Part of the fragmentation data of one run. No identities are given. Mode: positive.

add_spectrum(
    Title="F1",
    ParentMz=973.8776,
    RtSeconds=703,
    ms2=[
    (369.3532,2),
    (370.3580,2),
    (603.5326,2),
    (604.5364,2),
    (648.6401,1),
    (649.5952,1),
    (650.5972,3),
    (652.6138,1),
    (672.5798,2),
    (673.6286,18),
    (674.6035,21),
    (674.6501,21),
    (699.6114,1),
    (700.6091,1),
    (700.6646,2),
    (701.6790,1),
    (956.9117,5),
    (973.8907,100)
]
)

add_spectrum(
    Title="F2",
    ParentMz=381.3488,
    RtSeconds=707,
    ms2=[
    (102.1282,100),
    (103.1315,47),
    (243.2009,3),
    (299.2685,4),
    (311.2702,3),
    (381.3523,27)
]
)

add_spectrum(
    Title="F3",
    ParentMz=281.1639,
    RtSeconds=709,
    ms2=[
    (121.0287,3),
    (122.0320,4),
    (123.0341,4),
    (149.0230,56),
    (150.0257,82),
    (151.0279,100),
    (205.0874,5),
    (206.0909,6),
    (207.0915,14),
    (281.1651,20)
]
)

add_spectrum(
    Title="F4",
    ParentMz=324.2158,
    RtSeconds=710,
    ms2=[
    (149.0216,55),
    (205.0871,15),
    (223.1006,14),
    (265.1538,3),
    (279.1591,46),
    (282.1841,3),
    (307.2603,9),
    (324.2170,100)
]
)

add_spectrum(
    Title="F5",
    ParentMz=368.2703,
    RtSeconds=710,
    ms2=[
    (88.1128,100),
    (89.1167,48),
    (90.1224,7),
    (351.2213,9),
    (368.2693,60)
]
)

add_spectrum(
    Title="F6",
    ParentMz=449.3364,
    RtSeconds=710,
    ms2=[
    (59.0627,39),
    (449.3410,100)
]
)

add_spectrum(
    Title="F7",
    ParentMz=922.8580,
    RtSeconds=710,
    ms2=[
    (367.3411,3),
    (621.5585,6),
    (623.5774,100),
    (649.5917,48),
    (651.6089,3),
    (922.8602,82)
]
)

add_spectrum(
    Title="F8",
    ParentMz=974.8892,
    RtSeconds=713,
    ms2=[
    (369.3555,2),
    (621.5601,2),
    (623.5792,9),
    (647.5796,6),
    (649.5922,30),
    (651.6049,3),
    (675.6064,49),
    (701.6566,2),
    (957.8856,2),
    (974.8913,100)
]
)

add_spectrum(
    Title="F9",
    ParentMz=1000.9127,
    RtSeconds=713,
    ms2=[
    (603.5330,2),
    (621.5624,4),
    (649.5911,35),
    (675.6089,5),
    (677.6299,2),
    (701.6209,45),
    (718.6716,3),
    (1000.9129,100)
]
)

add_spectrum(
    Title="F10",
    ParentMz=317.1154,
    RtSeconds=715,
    ms2=[
    (88.1148,10),
    (89.1196,4),
    (102.1316,4),
    (248.9829,4),
    (257.1080,4),
    (264.2485,6),
    (299.1683,2),
    (317.1132,100)
]
)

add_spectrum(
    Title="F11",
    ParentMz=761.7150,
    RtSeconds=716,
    ms2=[
    (184.0728,64),
    (185.0759,10),
    (367.3357,8),
    (369.3556,12),
    (473.4309,3),
    (761.7179,100)
]
)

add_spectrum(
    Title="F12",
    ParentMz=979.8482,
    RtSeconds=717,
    ms2=[
    (551.5089,10),
    (552.5042,8),
    (565.5164,33),
    (566.5208,34),
    (579.5356,27),
    (580.5372,35),
    (593.5592,6),
    (594.5483,10),
    (664.6359,8),
    (677.6428,28),
    (678.6439,52),
    (691.6614,20),
    (692.6614,54),
    (697.5862,5),
    (705.6746,35),
    (706.6809,100),
    (720.6904,6),
    (818.8097,5)
]
)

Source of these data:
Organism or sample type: Homo sapiens
Time: 24 hours
Medium: delipidated serum DMEM
Material: cells
Treatment: BSA-oleic acid
Method: positive mode QTOF
Dose: 200 uM
Genotype: LOC antisense knockdown
Strain: HuH-7_Lok
Data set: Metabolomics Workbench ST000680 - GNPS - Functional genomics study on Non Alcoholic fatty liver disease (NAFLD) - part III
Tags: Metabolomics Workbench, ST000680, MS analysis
